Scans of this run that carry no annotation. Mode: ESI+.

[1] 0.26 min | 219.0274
82.9458=11.8
90.9773=13.6
104.1092=13.4
117.0453=2.6
118.0808=2.6
133.0346=3.1
138.0980=2.9
146.0730=3.1
150.9796=26.5
158.9646=4.4
159.0283=5.6
160.0315=6.7
161.0319=3.0
162.0502=4.6
163.0556=2.6
175.1253=3.6
180.0654=2.9
187.0201=2.1
201.0716=2.9
203.0544=7.3
217.0789=2.8
219.0277=100.0

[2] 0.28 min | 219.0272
80.9476=2.9
82.9454=9.1
85.0303=3.5
90.9769=6.3
102.0564=4.6
104.1079=11.5
106.9506=3.7
126.0511=3.3
134.9868=4.0
135.0050=8.9
150.0119=5.8
150.9774=100.0
151.9787=2.0
152.9742=2.4
159.0329=7.5
160.0050=4.7
160.0391=3.4
162.1148=3.8
172.9654=3.1
176.1150=2.1
203.0552=8.0
219.0269=84.9

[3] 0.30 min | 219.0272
82.9443=6.7
85.0304=16.3
90.0538=2.3
90.9783=8.0
104.1072=2.6
106.9504=2.4
133.0343=3.5
135.0043=9.3
150.0150=2.3
150.9209=2.3
150.9770=100.0
151.9813=7.4
152.9785=2.5
156.1044=2.6
158.1143=2.5
159.0276=3.2
159.0678=3.7
162.1157=3.0
174.0137=2.4
217.1117=3.2
219.0286=46.5

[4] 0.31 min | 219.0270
82.9476=3.8
85.0293=24.3
87.9781=4.8
106.9529=5.1
132.0766=3.2
133.0434=4.8
135.0050=14.3
150.9780=100.0
151.9780=6.2
152.9784=3.2
158.9177=2.2
158.9668=8.5
159.0255=5.2
159.0669=19.0
160.0220=2.6
162.1125=6.7
177.0591=4.5
203.0502=8.7
219.0273=55.3

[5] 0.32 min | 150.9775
87.0241=7.8
90.9743=7.2
102.0577=11.3
104.0525=100.0
105.0545=31.1
106.0498=17.4
133.0331=42.2
134.0200=4.5
134.0338=8.8
135.0366=7.2
150.9784=99.4

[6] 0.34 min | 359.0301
96.9221=2.9
104.1087=3.4
135.0028=100.0
150.9811=2.8
160.9987=3.2
177.0273=5.7
178.0273=4.7
178.9714=73.1
181.9024=2.7
196.0027=3.1
200.9564=2.7
201.0576=2.7
213.0640=3.6
220.0677=3.2
238.8608=2.8
243.0196=5.2
247.0195=35.7
248.0087=6.9
267.0540=6.4
269.0707=2.8
312.9657=2.8
357.1443=2.8

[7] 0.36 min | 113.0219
86.0774=3.9
113.0224=100.0

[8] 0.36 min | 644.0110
114.8931=2.2
164.9307=20.2
184.9794=6.5
188.9196=2.4
203.0491=8.7
206.9384=2.6
212.8426=2.2
219.0283=13.7
260.0770=2.6
282.9538=14.9
298.9748=2.6
342.0314=2.6
342.9004=3.1
346.9718=5.2
348.0122=3.6
370.0471=3.2
400.8669=2.4
409.0163=3.3
463.0282=3.0
488.9317=2.6
526.9927=2.8
644.0090=100.0

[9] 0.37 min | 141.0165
95.0596=6.5
99.0799=3.3
114.0796=3.4
124.9385=1.4
141.0163=100.0

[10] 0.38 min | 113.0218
96.0083=6.5
113.0225=100.0

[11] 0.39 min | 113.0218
93.0298=11.5
95.0235=12.2
113.0247=100.0

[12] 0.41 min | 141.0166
83.0213=4.0
94.0297=2.7
95.0593=2.9
113.9661=2.7
141.0160=100.0

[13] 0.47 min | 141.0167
81.0463=4.4
95.0487=6.1
98.9857=7.1
111.9703=5.8
123.0504=3.3
141.0176=100.0

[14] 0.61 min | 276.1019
109.0402=3.1
112.0091=2.7
115.0906=2.8
126.0247=3.5
130.0491=4.1
131.0553=3.0
132.1017=5.8
141.0107=13.9
148.0611=3.5
149.0256=2.8
153.1293=2.6
174.0247=3.0
185.0031=3.4
185.0612=5.5
190.9618=2.7
200.0862=100.0
201.0946=8.1
202.1039=8.6
233.1136=4.6
244.0740=16.5
264.9843=2.8
276.1025=46.6

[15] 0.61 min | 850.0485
112.0522=4.1
164.9207=5.8
182.0772=4.7
182.9680=10.9
227.9322=5.8
228.1248=4.5
228.9091=6.6
245.9347=5.4
249.8688=4.0
256.9660=4.5
262.9070=4.1
267.0600=11.6
328.9657=4.4
471.9655=4.9
563.9711=6.8
594.9758=3.7
675.9564=6.6
696.0024=3.7
807.9995=100.0
808.0908=4.5
808.9996=21.0
850.0446=11.7

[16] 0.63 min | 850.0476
164.9210=4.0
182.9695=4.0
185.0437=4.7
210.9186=4.6
225.9368=4.9
236.9600=6.9
256.9699=5.7
258.9030=4.3
262.8914=5.0
267.0565=18.8
268.0625=4.4
324.9313=4.6
337.9365=5.1
427.1167=4.7
432.8962=4.8
471.9517=6.7
675.9777=15.7
676.9781=4.0
808.0017=100.0
809.0082=19.1
809.9978=3.8
850.0352=10.2

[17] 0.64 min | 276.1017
86.1023=2.5
125.0213=4.5
125.0752=3.8
130.0517=2.4
132.1048=4.3
141.0125=25.0
157.0083=2.5
168.0586=2.8
172.9657=2.7
174.0206=7.3
185.0061=2.9
188.9826=2.5
200.0857=100.0
201.0938=17.5
202.0795=4.3
203.1057=4.2
232.1130=3.7
233.1255=2.5
244.0782=21.0
245.0855=7.3
246.0650=2.4
276.1023=81.9

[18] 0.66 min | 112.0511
93.0680=5.3
112.0513=100.0

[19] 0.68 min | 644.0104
120.9608=7.3
136.0600=12.1
176.0372=4.8
180.8945=7.5
184.9327=5.7
250.0943=5.7
256.0677=8.4
268.0589=5.3
297.0421=7.9
298.0612=6.8
320.0314=6.6
322.1052=9.3
327.0772=6.6
343.9007=5.3
370.0474=5.3
393.3036=7.3
399.9854=6.6
445.9489=7.3
464.9306=8.6
465.8428=6.2
564.1452=6.6
644.0089=100.0

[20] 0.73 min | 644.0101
137.0454=11.5
162.0191=10.7
176.0488=9.5
212.0230=13.7
291.0805=15.6
300.1010=6.9
363.9433=11.5
399.1493=11.1
449.0884=20.2
452.9138=8.0
486.9030=17.2
508.0771=9.5
517.9683=7.3
635.5795=5.7
644.0128=100.0

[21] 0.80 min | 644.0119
134.0308=6.5
141.0118=11.1
221.0575=10.5
288.0653=9.6
292.9935=7.1
295.1493=10.2
296.0209=4.3
315.9646=17.0
332.7628=3.4
334.0045=10.8
347.1382=10.8
348.8477=6.8
354.1273=8.0
358.7776=9.6
400.9289=5.2
438.8174=6.5
514.9172=5.6
537.9173=10.8
644.0082=100.0

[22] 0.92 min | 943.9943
136.0606=16.9
159.0278=10.0
182.0818=5.1
207.0605=6.7
239.0125=5.6
269.0897=5.3
278.8557=7.7
288.8665=5.3
292.8571=5.3
317.0905=5.9
348.8987=5.4
355.0656=5.3
357.9980=6.1
362.0544=5.3
362.9700=6.2
445.9190=5.6
454.8573=6.2
493.0321=5.4
635.1542=5.1
675.2894=6.4
749.0876=6.9
943.9940=100.0

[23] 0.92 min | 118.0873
81.0715=2.8
85.9493=3.3
91.0551=13.9
115.9668=2.4
118.0874=100.0

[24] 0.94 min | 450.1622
86.0977=9.0
130.0496=2.9
132.1024=14.1
135.0469=3.1
136.0622=4.1
137.0472=100.0
138.0506=18.3
146.0622=4.4
159.0333=3.3
171.0686=5.0
182.0758=6.1
183.0876=3.9
184.0787=5.4
188.1524=3.7
250.8742=3.9
250.9692=3.2
260.0956=3.9
269.0833=10.5
273.9638=3.3
279.0552=3.0
402.0010=4.0
420.9875=3.3

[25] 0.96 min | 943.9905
137.0475=6.8
182.0763=7.7
274.0197=5.0
306.0778=6.4
307.0615=8.3
308.0604=7.2
313.0525=6.4
327.0706=8.3
348.1619=5.0
360.8415=6.4
383.0062=5.5
454.9760=6.1
470.8591=5.9
509.9284=6.6
538.0275=6.1
646.9310=5.1
653.1140=5.5
721.1735=5.5
723.7029=6.4
745.1227=6.2
797.2172=6.2
943.9976=100.0

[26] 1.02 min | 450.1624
86.0958=15.1
104.0704=3.2
120.9675=4.7
129.0623=3.6
132.1002=6.5
137.0470=100.0
138.0515=5.1
140.1041=3.3
141.0645=5.1
175.1224=4.0
188.9229=3.6
190.1106=4.1
195.0850=3.3
269.0865=24.9
274.0995=3.5
278.9470=3.5
306.0037=3.4
319.0903=3.2
322.0972=5.1
323.1169=3.2
363.1663=4.5
408.1233=3.5

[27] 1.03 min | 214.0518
75.0253=12.8
84.0473=30.6
102.0221=11.7
116.0727=17.6
120.0127=86.7
130.0522=51.6
131.0507=23.4
145.0587=12.2
147.0270=23.4
151.0966=12.0
162.0217=30.6
170.0267=12.8
171.0288=10.4
172.9811=11.4
174.1007=10.4
179.0500=100.0
179.9974=17.6
183.0334=18.4
191.0487=11.2
195.0826=15.2
195.1490=10.4
214.0506=31.7

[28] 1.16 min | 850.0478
130.0929=3.4
166.0896=4.2
167.9410=3.4
175.9889=6.5
200.9374=4.0
227.9302=8.1
234.9614=3.2
236.9563=3.2
298.0560=5.7
300.0540=3.4
304.9190=4.6
320.0072=3.2
354.9947=3.2
427.0965=3.2
489.9756=3.8
543.9550=4.1
563.9652=3.4
675.9749=3.9
695.9998=4.6
807.9976=100.0
809.0086=13.0
850.0425=11.6

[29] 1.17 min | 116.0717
97.0683=6.6
98.9850=4.5
99.0435=7.1
103.0503=6.4
116.0721=100.0

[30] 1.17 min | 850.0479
128.0411=4.1
133.0976=7.4
144.0006=4.3
167.9398=8.6
175.9900=4.3
182.9700=4.4
235.9784=4.4
243.9459=4.2
245.9361=5.7
246.9218=9.2
299.9296=8.3
319.9415=7.8
411.9488=6.4
451.9518=8.5
564.9626=5.5
612.0527=4.7
635.1398=4.1
635.9578=5.1
675.9783=17.2
807.9999=100.0
808.9957=19.5
850.0434=11.0

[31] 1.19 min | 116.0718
80.9462=11.3
85.0284=5.8
96.9955=6.9
97.0624=7.1
116.0702=100.0

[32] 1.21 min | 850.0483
133.0971=5.5
156.0750=12.4
161.0379=4.8
164.9569=6.0
170.0914=4.8
174.7920=4.6
175.9882=7.9
227.9254=7.7
236.9591=4.8
245.9360=8.1
246.9172=6.1
297.9290=6.9
315.9345=4.6
370.1011=4.9
431.9559=5.4
451.9597=4.7
500.1164=5.1
543.9848=10.8
583.9592=5.8
675.9829=5.5
808.0021=100.0
808.9990=17.1

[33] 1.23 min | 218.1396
84.0815=27.6
85.0297=28.0
86.0960=19.8
93.0371=9.3
101.0221=17.2
108.0827=16.4
108.9572=7.8
120.9633=8.6
129.0641=10.1
130.0861=10.4
132.1063=14.9
140.0746=9.0
159.0657=11.6
160.9894=11.9
175.0938=10.8
176.9189=10.4
186.0893=13.8
188.9227=9.3
199.1452=18.3
200.0927=11.2
201.0893=8.2
218.1379=100.0

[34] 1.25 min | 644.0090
134.1024=5.4
156.0802=17.0
214.1316=6.3
266.8819=10.4
273.1280=9.8
298.0508=11.7
318.0435=6.3
319.9706=9.1
320.0358=7.3
339.0377=9.1
349.0873=4.4
360.1014=13.6
362.8502=10.4
409.5040=16.4
424.0145=6.6
428.0128=6.3
440.8025=6.3
449.0489=12.0
482.7236=10.4
491.9422=6.9
610.1320=7.6
644.0159=100.0

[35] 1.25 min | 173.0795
97.0617=4.9
98.9775=10.4
109.0656=10.1
127.0332=8.6
132.0028=8.1
142.9881=7.5
146.9965=7.8
155.0724=6.3
173.0791=100.0

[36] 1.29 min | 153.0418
93.0307=3.3
107.0590=6.5
107.9650=6.5
110.0337=6.0
110.0697=7.6
115.9391=10.7
126.0542=5.1
134.9318=8.5
136.0152=48.4
153.0426=100.0

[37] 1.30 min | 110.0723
83.0617=16.6
93.0479=11.2
110.0716=100.0

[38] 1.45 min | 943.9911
117.0769=6.2
133.0948=14.5
156.0805=13.9
195.9675=5.2
219.1112=5.2
274.1125=3.7
288.1684=6.6
310.0520=6.8
317.1204=8.1
326.1302=3.7
326.1628=5.2
329.9497=6.8
409.0829=4.8
433.1109=7.7
479.7910=6.0
527.9382=4.4
566.8273=6.0
604.0578=5.0
647.1112=7.0
726.1892=6.0
746.3884=3.7
943.9965=100.0

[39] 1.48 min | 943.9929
133.0966=13.7
134.1012=6.3
156.0723=12.5
157.0786=7.1
170.0877=6.9
171.0978=6.3
274.1027=5.6
288.1677=6.3
298.9849=6.1
303.1869=4.6
307.0589=8.1
337.1861=8.1
413.1677=5.0
421.9811=4.8
436.1839=7.5
578.2317=7.1
613.1645=6.0
615.1554=10.7
655.1158=5.4
657.9602=6.5
795.1150=6.9
943.9929=100.0

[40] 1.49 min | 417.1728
115.0872=10.2
116.0701=50.4
117.0738=5.7
129.0569=8.0
133.0726=8.0
133.1000=100.0
141.9650=7.5
153.0408=10.9
173.1260=3.2
181.0377=9.8
228.1378=8.0
232.0412=4.1
283.0677=3.4
286.0880=6.1
288.1201=6.4
308.0986=5.2
317.1093=5.2
321.1158=6.8
383.1499=8.4
415.1202=3.2

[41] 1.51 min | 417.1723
115.0829=12.3
116.0726=100.0
117.0766=13.2
129.9702=11.1
133.0975=83.6
134.1010=5.6
153.0401=9.9
157.0801=10.2
203.0754=10.8
213.0922=6.7
213.1158=7.6
228.9087=12.6
255.9692=11.1
264.9770=11.7
265.3201=4.7
267.1772=6.7
285.0983=9.4
286.0342=9.6
287.1592=10.5
294.0887=6.1

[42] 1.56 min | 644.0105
116.0696=10.6
117.0749=15.4
133.0944=5.9
156.0821=17.9
206.9836=5.9
262.0709=12.1
267.0668=8.1
267.9409=7.3
288.1217=9.2
334.0786=8.1
334.1209=9.9
345.0948=15.7
367.9082=11.4
374.1962=11.4
393.1661=6.2
397.2029=7.7
415.0915=9.5
424.1099=13.5
458.0035=9.9
487.9456=13.2
530.9422=9.2
644.0138=100.0

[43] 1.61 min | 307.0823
76.0397=33.1
84.0457=65.2
85.0482=24.6
116.0754=17.3
130.0515=100.0
131.0528=21.3
142.0533=12.1
162.0247=11.5
165.0653=9.4
175.0175=10.2
176.0292=19.6
177.0304=25.8
179.0473=9.8
231.0466=31.9
235.0203=23.3
243.0497=15.4
252.8844=9.8
257.0864=10.2
264.1731=10.8
276.0724=26.0
277.0799=10.0
307.0822=14.8

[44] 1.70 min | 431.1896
101.1034=12.9
130.0615=10.1
130.0897=19.4
135.0686=7.6
137.0115=6.6
147.0694=7.3
147.1142=100.0
148.1218=10.9
164.9873=5.6
177.9939=5.1
230.9795=12.1
242.0343=10.4
245.1013=5.6
256.1059=8.8
259.9418=10.6
263.8806=4.0
269.9776=8.8
283.9843=11.4
295.1133=5.6
326.0228=7.3
326.0858=7.1
429.1660=7.6

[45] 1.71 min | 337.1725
112.0857=41.4
121.0624=35.6
122.9564=18.4
130.0457=32.2
131.1250=35.6
138.1031=34.5
139.0893=42.5
147.1108=23.0
166.0889=59.8
173.1439=100.0
181.0931=40.2
185.0551=46.0
201.1231=26.4
209.0996=56.3
257.1598=26.4
269.0392=42.5
281.0104=29.9
294.1988=27.6
298.0937=26.4
302.1026=57.5
337.1756=62.1

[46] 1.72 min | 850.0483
204.9970=5.3
208.9356=8.7
229.0933=4.9
241.9596=6.7
248.9261=5.4
285.0739=9.0
319.9358=10.2
323.0514=5.9
357.9482=5.0
384.0908=4.8
414.1555=6.6
417.1710=7.3
436.9392=5.3
564.9528=5.1
583.9780=4.8
636.9807=4.8
675.9902=5.4
676.9845=6.0
782.2808=5.4
808.0004=100.0
808.9974=25.0
850.0540=18.4

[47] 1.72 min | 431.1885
127.0349=4.4
130.0509=11.6
130.0862=21.0
137.0470=5.9
138.0430=6.3
147.1150=100.0
148.1165=7.8
153.0354=5.3
177.0308=5.3
186.1028=7.0
196.9369=6.3
199.1071=7.6
203.9373=4.6
255.1011=6.6
270.9437=6.3
285.0836=15.3
286.0582=6.8
297.0561=5.7
339.0357=4.2
352.8513=5.5
392.9967=8.3
429.0869=7.8

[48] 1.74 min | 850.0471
133.1003=18.4
147.1159=10.1
148.1096=3.6
156.0767=12.2
187.9502=3.4
211.1037=3.3
248.9224=4.8
249.8999=4.1
271.9901=3.5
298.9110=3.3
301.9071=3.3
307.0576=5.6
449.9627=3.6
543.9912=4.0
563.9656=4.9
628.0796=3.3
635.9687=5.5
675.9729=7.2
808.0005=100.0
809.0036=15.2
812.8749=3.7
850.0519=16.4

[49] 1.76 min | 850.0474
115.0924=6.9
133.1015=11.7
147.1145=14.2
227.9199=7.1
228.9154=8.3
230.9229=9.4
232.9232=8.8
280.1012=8.5
291.1281=9.2
299.9371=9.8
304.9173=7.1
330.9739=6.9
471.9588=7.1
486.0639=8.3
548.9729=7.7
611.9333=8.8
645.0185=7.9
675.9772=23.8
684.9731=7.9
807.9930=100.0
809.0065=48.5
850.0390=19.8

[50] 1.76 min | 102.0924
84.0831=9.8
85.0649=13.9
102.0932=100.0

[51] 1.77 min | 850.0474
116.0725=5.2
147.1133=9.0
165.9462=4.8
175.9905=6.8
180.9762=6.9
184.0753=6.4
227.9267=7.3
228.9063=7.7
236.9581=8.4
237.9787=6.1
245.9353=7.2
246.9185=7.3
317.9331=10.9
339.9499=6.4
367.9328=4.8
431.9537=4.8
461.0108=5.1
653.8132=5.5
675.9736=12.9
808.0006=100.0
808.9984=37.1
850.0380=15.4

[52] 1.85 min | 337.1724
97.0332=11.7
112.0889=18.6
114.1022=16.6
120.0780=10.7
131.1307=11.4
144.1058=10.7
166.0842=12.1
173.1398=99.0
175.1470=13.0
179.1142=10.1
189.0880=9.1
217.1305=37.8
218.1297=11.7
218.9983=13.0
234.1341=10.7
258.1650=10.4
277.0038=11.1
289.2472=11.7
293.1864=15.6
318.0907=9.4
326.0110=11.1
337.1739=100.0

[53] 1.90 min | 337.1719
84.0854=12.4
112.0885=14.2
114.1009=30.3
120.0791=8.1
124.0779=6.8
142.0989=8.9
148.0596=8.1
157.9712=8.1
168.0705=7.4
173.1390=73.0
175.1045=8.9
199.0879=8.7
202.1245=8.9
216.1262=10.7
217.1264=50.1
218.1380=10.9
219.9888=7.6
244.9572=7.4
257.1706=11.8
279.1654=7.4
293.1888=7.4
337.1723=100.0

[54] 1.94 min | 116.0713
75.0252=7.7
93.0402=9.4
116.0711=100.0

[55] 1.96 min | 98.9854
80.9792=4.7
83.0839=2.8
98.9849=100.0

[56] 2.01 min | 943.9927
129.1016=4.6
147.1134=21.1
169.0963=4.9
266.1164=6.8
283.0820=3.8
293.2165=5.0
306.8583=5.0
312.1363=5.6
331.0754=4.1
452.0981=4.1
535.7930=3.5
607.0442=3.6
607.0964=4.4
609.1193=3.8
661.8067=3.5
698.3937=7.0
721.4537=5.2
737.6956=6.1
783.6964=3.6
823.1746=3.8
845.0163=3.9
943.9827=100.0

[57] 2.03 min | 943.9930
130.0921=2.9
147.1142=16.8
156.0782=2.8
164.9277=3.6
205.0957=3.3
244.1242=2.9
309.1630=9.8
310.1701=4.2
359.9662=2.9
384.8408=4.5
391.1812=2.6
420.7838=2.7
445.9951=3.3
528.9874=4.5
533.0363=2.8
626.0729=4.9
636.1257=2.8
653.1059=2.6
669.0872=3.5
690.0242=2.8
730.7443=2.7
943.9922=100.0

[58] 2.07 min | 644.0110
115.0861=12.5
142.9459=18.3
147.1180=34.6
148.1168=13.0
149.0417=19.7
169.9613=14.4
172.1011=13.9
192.0214=17.8
252.9886=13.0
269.0242=16.8
284.1248=13.5
309.1657=26.0
347.1378=45.7
395.9386=17.3
442.0956=13.9
445.1223=11.5
481.0186=9.6
495.3531=17.8
529.9914=9.6
577.0377=9.1
589.1026=9.1
644.0127=100.0

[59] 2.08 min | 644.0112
128.0724=19.0
130.0878=18.3
147.1165=26.9
148.1169=22.0
201.0276=11.6
255.0559=11.6
264.0201=12.3
264.8720=11.6
268.8578=11.9
315.0028=10.8
347.1367=12.7
348.0703=14.2
352.9274=17.2
393.2895=12.3
431.0113=16.4
445.0988=10.4
449.1517=14.2
505.9710=10.8
507.0313=15.3
511.1522=18.7
641.1721=13.8
644.0086=100.0

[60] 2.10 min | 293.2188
84.0827=14.0
97.1057=14.8
102.0528=21.4
120.0864=11.4
128.0501=10.9
129.9574=18.8
131.0225=11.8
134.0564=10.5
147.1146=100.0
147.8362=7.9
157.1167=11.4
170.9220=15.3
179.1469=17.9
188.9408=8.7
215.9677=12.2
217.0694=19.2
246.2320=13.5
250.8847=14.0
255.9997=16.6
263.2434=8.7
291.1283=10.9
291.2016=9.6

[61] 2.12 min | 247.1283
85.0855=10.1
86.0964=9.8
121.0286=8.7
121.9687=12.6
132.1041=8.9
136.0626=100.0
137.0692=9.2
138.1213=4.7
139.0764=7.3
150.9742=5.9
157.9622=6.7
178.0781=8.4
183.0501=4.2
184.0374=5.9
190.0763=8.1
191.1048=7.3
200.0874=9.5
201.1203=17.9
214.0515=9.2
230.0780=12.3
247.1295=35.5

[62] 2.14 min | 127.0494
82.0385=8.2
109.0282=6.5
110.0228=8.4
127.0493=100.0

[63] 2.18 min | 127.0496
80.0502=9.7
81.0333=10.5
81.0684=8.6
83.0601=6.5
84.0810=7.5
99.0449=5.6
99.0827=8.6
108.0134=10.2
108.9105=5.6
108.9479=9.1
109.0464=8.9
109.0644=16.1
110.0225=10.5
127.0504=100.0

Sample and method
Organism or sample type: Mus musculus
Acquired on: maXis 4G
Study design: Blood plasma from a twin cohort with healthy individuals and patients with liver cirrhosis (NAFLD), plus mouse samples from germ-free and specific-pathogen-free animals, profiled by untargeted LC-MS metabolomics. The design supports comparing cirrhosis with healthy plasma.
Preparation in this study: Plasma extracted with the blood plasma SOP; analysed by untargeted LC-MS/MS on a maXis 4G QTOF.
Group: germ-free mouse
Data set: Nobel twin study blood plasma
Repository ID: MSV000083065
